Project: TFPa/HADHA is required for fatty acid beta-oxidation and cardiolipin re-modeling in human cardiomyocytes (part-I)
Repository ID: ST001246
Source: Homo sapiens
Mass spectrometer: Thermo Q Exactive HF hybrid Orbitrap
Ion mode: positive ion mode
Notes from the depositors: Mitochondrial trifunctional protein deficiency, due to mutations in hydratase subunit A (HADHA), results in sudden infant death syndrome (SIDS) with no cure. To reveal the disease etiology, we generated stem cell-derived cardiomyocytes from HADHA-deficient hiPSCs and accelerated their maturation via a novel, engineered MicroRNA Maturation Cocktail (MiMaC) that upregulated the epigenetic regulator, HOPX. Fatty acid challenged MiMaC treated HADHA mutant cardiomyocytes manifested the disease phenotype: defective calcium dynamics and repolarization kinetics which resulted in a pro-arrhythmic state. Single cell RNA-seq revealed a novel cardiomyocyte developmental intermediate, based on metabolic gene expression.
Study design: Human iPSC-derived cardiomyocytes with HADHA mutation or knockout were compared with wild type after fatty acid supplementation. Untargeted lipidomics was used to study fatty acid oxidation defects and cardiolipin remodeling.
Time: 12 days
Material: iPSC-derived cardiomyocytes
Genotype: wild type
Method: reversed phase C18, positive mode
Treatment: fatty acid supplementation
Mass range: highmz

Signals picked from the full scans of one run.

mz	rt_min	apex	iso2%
1210.3481	4.91	1.1e5	-
1571.5959	4.91	1.1e5	-
1962.3952	4.91	1.8e5	-
1514.6114	4.91	1.8e5	-
1954.8843	4.91	1.7e5	-
1970.3750	4.91	1.6e5	-
1586.5865	4.91	1.3e5	-
1940.3792	4.92	2.5e5	-
1957.3880	4.92	2.3e5	-
1962.8834	4.92	2.1e5	-
1951.3672	4.92	2.1e5	-
1955.3795	4.92	2.0e5	-
1560.6171	4.92	1.8e5	-
1937.8859	4.93	2.4e5	-
1473.0733	4.93	2.1e5	-
1924.8717	4.93	2.0e5	-
1971.3889	4.93	2.0e5	-
1957.9075	4.93	1.8e5	-
1459.0635	4.93	1.2e5	-
1982.9076	4.94	1.2e5	-
1500.1484	4.94	1.2e5	-
1967.3804	4.95	2.1e5	-
1469.0737	4.95	1.2e5	-
1956.3741	4.95	2.4e5	-
1576.5940	4.96	2.1e5	-
1947.8617	4.96	2.1e5	-
1606.0988	4.96	2.1e5	-
1910.3739	4.96	2.0e5	-
1973.3759	4.96	2.0e5	-
1548.5923	4.96	1.9e5	-
1964.8681	4.96	1.7e5	-
1927.3878	4.96	1.6e5	-
1970.8670	4.96	1.5e5	-
1956.8938	4.96	1.4e5	-
1976.8597	4.96	1.3e5	-
1965.3803	4.96	1.2e5	-
1985.8687	4.96	8.6e4	-
1921.8820	4.97	2.1e5	-
1934.3758	4.97	1.8e5	109
1570.5962	4.97	1.4e5	-
1640.0781	4.97	1.4e5	-
1575.5824	4.97	1.1e5	-
1936.8746	4.98	2.3e5	-
1925.8719	4.98	2.1e5	-
1533.5841	4.98	1.8e5	-
1628.0901	4.98	1.7e5	-
1626.0859	4.98	1.5e5	-
1549.5596	4.98	1.1e5	-
1980.8541	4.98	1.0e5	-
1520.5671	4.98	9.5e4	-
1642.1732	4.98	9.4e4	-
1987.8673	4.98	9.2e4	-
1607.6056	4.98	8.9e4	-
1206.2917	4.98	8.8e4	-
1201.8186	4.98	8.3e4	-
1989.8643	4.98	8.1e4	-
1566.6279	4.99	2.5e5	-
1927.8731	4.99	2.3e5	-
1577.6292	4.99	2.1e5	-
1478.1196	4.99	1.8e5	37
1926.3600	4.99	1.7e5	97
1914.8513	4.99	1.6e5	-
1952.8627	4.99	1.5e5	-
1488.0411	4.99	1.3e5	-
1220.3084	4.99	1.1e5	-
1964.3505	4.99	1.0e5	-
1953.3442	4.99	1.0e5	-
1562.5696	4.99	9.4e4	-
1982.8576	4.99	9.4e4	-
1995.3239	4.99	7.2e4	-
1211.8241	4.99	7.0e4	-
1938.3747	5.00	2.4e5	-
1916.3376	5.00	2.0e5	67
1916.8319	5.00	1.6e5	-
1623.1364	5.00	1.4e5	-
1905.3493	5.00	1.4e5	-
1975.8588	5.00	1.3e5	-
1605.5750	5.00	8.4e4	-
1907.3245	5.00	8.1e4	-
1212.7939	5.00	7.4e4	-
1617.5758	5.00	6.8e4	-
1472.0665	5.01	2.4e5	-
1562.0428	5.01	2.3e5	-
1950.3688	5.01	2.2e5	-
1960.8776	5.01	2.0e5	-
1927.8522	5.01	1.9e5	53
1960.3947	5.01	1.8e5	-
1524.5470	5.01	1.7e5	-
1536.0428	5.01	1.7e5	66
1593.5788	5.01	1.6e5	-
1957.8708	5.01	1.6e5	-
1573.5803	5.01	1.5e5	-
1571.5722	5.01	1.4e5	-
1905.8294	5.01	1.4e5	-
1963.3708	5.01	1.3e5	-
1460.0670	5.01	1.3e5	-
1584.1045	5.01	1.3e5	-
1602.0498	5.01	1.3e5	-
1535.5808	5.01	1.2e5	-
1524.3236	5.01	1.1e5	-
1228.3354	5.01	1.0e5	-
1584.5677	5.01	9.7e4	-
1430.0214	5.01	9.2e4	-
1920.8308	5.01	9.0e4	-
1931.8300	5.01	8.6e4	-
1977.8432	5.01	8.2e4	-
1976.3290	5.01	8.0e4	-
1216.7962	5.01	8.0e4	-
1989.3335	5.01	7.6e4	-
1637.0687	5.01	7.5e4	-
1495.0579	5.01	6.7e4	-
1603.0870	5.01	1.8e5	-
1559.5941	5.01	1.5e5	-
1965.8715	5.01	1.1e5	-
1615.1418	5.01	1.0e5	-
1903.8382	5.01	8.7e4	-
1612.0655	5.01	8.7e4	-
1232.3100	5.01	7.2e4	-
1641.0741	5.01	6.6e4	-
1213.7911	5.02	1.0e5	-
1625.0834	5.02	1.0e5	-
1608.5917	5.02	8.3e4	-
1219.8080	5.02	7.9e4	-
1649.1103	5.02	7.0e4	-
1629.5797	5.02	5.9e4	-
1613.5517	5.02	5.7e4	-
1596.5697	5.02	5.1e4	-
1610.0650	5.03	1.3e5	-
1717.1200	5.03	1.2e5	75
1673.0460	5.03	1.2e5	-
1940.3510	5.03	9.8e4	-
1962.8354	5.03	9.3e4	-
1669.1204	5.03	8.8e4	77
1644.0994	5.03	8.6e4	-
1977.3476	5.03	8.4e4	-
1992.8380	5.03	8.3e4	-
1620.5830	5.03	5.9e4	-
1691.0992	5.03	5.5e4	-
1537.5537	5.03	5.5e4	-
1644.5930	5.03	5.5e4	-
1648.5714	5.03	5.2e4	-
1476.1219	5.03	4.8e4	-
1778.1515	5.03	8.4e4	-
1281.8031	5.03	7.5e4	-
1634.5640	5.03	5.6e4	-
1601.5658	5.03	5.4e4	-
1615.5609	5.03	5.3e4	-
1723.0748	5.03	4.6e4	-
1303.7873	5.04	1.9e5	27
1571.0679	5.04	1.5e5	-
1611.5614	5.04	6.1e4	-
1800.1350	5.04	5.6e4	-
1648.1395	5.04	5.5e4	-
1479.0262	5.04	5.4e4	-
1621.5612	5.04	5.4e4	-
1603.5536	5.04	4.8e4	-
1632.5879	5.04	4.3e4	-
1699.0735	5.05	2.1e5	-
1681.1202	5.05	7.4e4	-
1542.5625	5.05	5.4e4	-
1990.3579	5.05	5.3e4	-
1558.5620	5.05	5.0e4	-
1619.5622	5.05	3.5e4	-
1598.0052	5.05	1.5e5	74
1967.3311	5.05	8.9e4	-
1625.0594	5.05	8.4e4	-
1721.0491	5.05	4.7e4	-
1566.0495	5.06	1.4e5	-
1636.0905	5.06	1.1e5	-
1627.5788	5.06	1.0e5	-
1576.5581	5.06	8.8e4	-
1974.8342	5.06	7.3e4	-
1478.0207	5.06	6.2e4	-
1638.5640	5.06	5.6e4	-
1625.5802	5.06	5.4e4	-
1590.5547	5.06	4.5e4	-
1601.1531	5.06	2.3e5	-
1565.5612	5.06	2.3e5	-
1475.0882	5.06	1.9e5	-
1541.0616	5.06	1.9e5	-
1456.0379	5.06	1.6e5	-
1960.3303	5.06	1.6e5	-
1933.8483	5.06	1.5e5	-
1680.1118	5.06	1.3e5	-
1970.8169	5.06	1.2e5	-
1331.8055	5.06	9.3e4	-
1951.3418	5.06	8.0e4	-
1982.8247	5.06	7.9e4	-
1979.3321	5.06	7.7e4	-
1998.8439	5.06	7.4e4	-
1985.8273	5.06	7.3e4	-
1964.8379	5.06	6.6e4	-
1487.0896	5.06	6.0e4	-
1649.5562	5.06	5.9e4	-
1628.5571	5.06	4.8e4	-
1582.5436	5.06	4.6e4	-
1298.8357	5.06	4.1e4	-
1241.2988	5.06	3.4e4	-
1943.3599	5.07	1.5e5	-
1962.3406	5.07	9.3e4	-
1974.3395	5.07	9.1e4	-
1554.5746	5.07	2.5e5	35
1948.3524	5.07	2.3e5	45
1921.8551	5.07	1.7e5	63
1953.8558	5.07	1.5e5	-
1926.3484	5.07	1.3e5	-
1939.3498	5.07	1.3e5	-
1939.8477	5.07	1.1e5	-
1912.3409	5.07	1.1e5	-
1930.8485	5.07	1.0e5	-
1995.8245	5.07	6.9e4	-
1993.3386	5.07	6.2e4	-
1909.3349	5.07	5.7e4	-
1958.3524	5.08	2.3e5	-
1933.3520	5.08	2.1e5	108
1945.8493	5.08	2.1e5	-
1948.8418	5.08	1.8e5	-
1942.8610	5.08	1.7e5	-
1307.8204	5.08	1.6e5	28
1967.3739	5.08	1.6e5	-
1330.8072	5.08	1.6e5	-
1532.3143	5.08	1.5e5	-
1965.8667	5.08	1.4e5	-
1539.5898	5.08	1.4e5	-
1934.8521	5.08	1.3e5	-
1929.8583	5.08	1.3e5	-
1950.8358	5.08	1.2e5	-
1910.8626	5.08	1.2e5	-
1930.3584	5.08	1.2e5	-
1919.8700	5.08	1.1e5	-
1532.3619	5.08	1.1e5	50
1979.8360	5.08	1.1e5	-
1911.8283	5.08	1.1e5	109
1920.3683	5.08	1.0e5	-
1952.3538	5.08	1.0e5	-
1928.3450	5.08	9.2e4	-
1983.3350	5.08	9.1e4	89
1902.8353	5.08	9.0e4	-
1578.5673	5.08	8.8e4	-
1990.3532	5.08	8.7e4	-
1637.1013	5.08	8.7e4	-
1545.5790	5.08	8.5e4	-
1986.3218	5.08	8.5e4	-
1530.5697	5.08	8.3e4	-
1486.0904	5.08	7.7e4	-
1914.8485	5.08	7.5e4	-
1594.5834	5.08	7.2e4	-
1605.5677	5.08	6.7e4	-
1567.0510	5.08	6.6e4	-
1477.1344	5.08	6.1e4	-
1901.3325	5.08	5.9e4	-
1915.3375	5.08	5.2e4	-
1432.0379	5.09	2.2e5	39
1549.5817	5.09	1.4e5	91
1552.6050	5.09	1.4e5	-
1547.5912	5.09	1.2e5	-
1954.3579	5.09	1.1e5	-
1988.8477	5.09	8.9e4	-
1568.5955	5.09	8.9e4	-
1978.3569	5.09	8.4e4	90
1527.0274	5.09	8.0e4	-
1918.3404	5.09	8.0e4	-
1540.5690	5.09	7.9e4	-
1614.0607	5.09	7.7e4	-
1988.3419	5.09	7.6e4	-
1925.3325	5.09	6.7e4	-
1464.0428	5.10	2.4e5	37
1561.6220	5.10	2.2e5	-
1537.0596	5.10	2.1e5	-
1550.3743	5.10	2.0e5	49
1581.6153	5.10	1.8e5	-
1570.6312	5.10	1.5e5	-
1585.5824	5.10	1.5e5	-
1951.3744	5.10	1.5e5	-
1589.0735	5.10	1.5e5	-
1568.3941	5.10	1.2e5	-
1632.0843	5.10	1.2e5	-
1961.3445	5.10	1.2e5	-
1558.5893	5.10	1.2e5	-
1963.3661	5.10	1.1e5	-
1976.8802	5.10	1.1e5	-
1975.3679	5.10	1.1e5	-
1925.8661	5.10	1.1e5	-
1953.3890	5.10	1.0e5	-
1613.0835	5.10	1.0e5	-
1596.5947	5.10	9.8e4	103
1617.1603	5.10	8.7e4	-
1981.8574	5.10	8.7e4	-
1978.8611	5.10	8.7e4	-
1993.8387	5.10	8.0e4	-
1569.2755	5.10	7.4e4	-
1618.0715	5.10	7.3e4	-
1513.0433	5.10	7.0e4	-
1454.0172	5.10	6.6e4	-
1277.8007	5.10	5.2e4	-
1544.0539	5.10	1.7e5	-
1981.3593	5.10	1.3e5	82
1610.5982	5.10	1.1e5	75
1649.0563	5.10	1.0e5	-
1496.0610	5.10	8.5e4	-
1603.5866	5.10	8.5e4	-
1223.8108	5.10	8.4e4	-
1994.3488	5.10	7.4e4	-
1214.8044	5.10	7.1e4	-
1591.5767	5.10	6.6e4	-
1224.3246	5.10	5.9e4	-
1226.8076	5.10	5.3e4	-
1986.8433	5.10	5.1e4	-
1608.5925	5.11	1.1e5	-
1639.0993	5.11	8.4e4	-
1623.5872	5.11	8.1e4	-
1227.8267	5.11	7.7e4	-
1220.8012	5.11	7.3e4	-
1860.2672	5.11	4.5e4	-
1627.0778	5.12	1.8e5	-
1642.1007	5.12	1.7e5	106
1587.0779	5.12	1.5e5	-
1589.5753	5.12	8.5e4	-
1202.8548	5.12	6.2e4	-
1236.3250	5.12	5.7e4	-
1253.3030	5.12	3.2e4	-
1562.0686	5.12	2.4e5	-
1666.0979	5.12	9.1e4	60
1641.0908	5.12	6.4e4	-
1633.5859	5.12	5.4e4	-
1235.8003	5.13	2.4e5	34
1672.0738	5.13	1.9e5	108
1231.7630	5.13	1.8e5	27
1490.0585	5.13	1.5e5	54
1610.0901	5.13	1.3e5	109
1624.0443	5.13	1.3e5	-
1458.0509	5.13	1.2e5	-
1648.0486	5.13	1.1e5	-
1867.2724	5.13	1.0e5	-
1694.0502	5.13	9.7e4	-
1621.5841	5.13	7.9e4	-
1657.0928	5.13	6.6e4	95
1628.5950	5.13	6.6e4	-
1660.5723	5.13	6.4e4	-
1646.5786	5.13	6.3e4	-
1662.0844	5.13	5.9e4	-
1635.5807	5.13	5.6e4	-
1643.5808	5.13	5.5e4	-
1239.3149	5.13	5.4e4	-
1655.5652	5.13	5.0e4	-
1657.5719	5.13	5.0e4	-
1652.5787	5.13	5.0e4	-
1480.0422	5.13	4.8e4	-
1650.5767	5.13	4.5e4	-
1503.1387	5.13	4.5e4	-
1250.8161	5.13	4.3e4	-
1217.7974	5.13	4.3e4	-
1240.8261	5.13	4.2e4	-
1672.5694	5.13	3.8e4	-
1230.2977	5.13	3.6e4	-
1663.5727	5.13	3.5e4	-
1257.7902	5.14	1.1e5	49
1646.1276	5.14	8.6e4	63
1625.5801	5.14	7.5e4	-
1637.5843	5.14	7.0e4	-
1997.8560	5.14	5.7e4	-
1606.5813	5.14	5.6e4	-
1218.7962	5.14	5.2e4	-
1685.0465	5.14	4.4e4	-
1254.3126	5.14	3.6e4	-
1234.7718	5.14	3.3e4	-
1624.1502	5.15	1.8e5	-
1665.0828	5.15	6.3e4	-
1648.5764	5.15	5.3e4	-
1705.0270	5.15	3.8e4	-
1959.3459	5.15	3.3e4	-
1600.0493	5.15	1.8e5	-
1626.5780	5.15	6.5e4	-
1977.3542	5.16	4.2e4	-
1971.8766	5.16	4.1e4	-
1995.3483	5.16	3.6e4	-
1635.0917	5.16	8.2e4	-
1951.8741	5.16	6.3e4	-
1959.8511	5.16	5.8e4	-
1984.8672	5.16	5.6e4	102
1540.6105	5.16	5.3e4	-
1957.8845	5.16	4.5e4	-
1575.5687	5.16	4.4e4	-
1593.5954	5.16	4.3e4	-
1960.3649	5.16	4.2e4	-
1967.8659	5.16	4.1e4	-
1670.5734	5.16	3.9e4	-
1519.0868	5.16	3.6e4	-
1983.3506	5.16	3.5e4	-
1596.5660	5.16	3.2e4	-
1506.0603	5.17	2.4e5	-
1517.0930	5.17	1.2e5	-
1570.0718	5.17	1.2e5	-
1963.8800	5.17	5.6e4	-
1663.0789	5.17	5.1e4	-
1619.5871	5.17	5.1e4	-
1924.8887	5.17	4.8e4	92
1657.0546	5.17	4.8e4	-
1565.6096	5.17	4.5e4	-
1964.8555	5.17	4.1e4	-
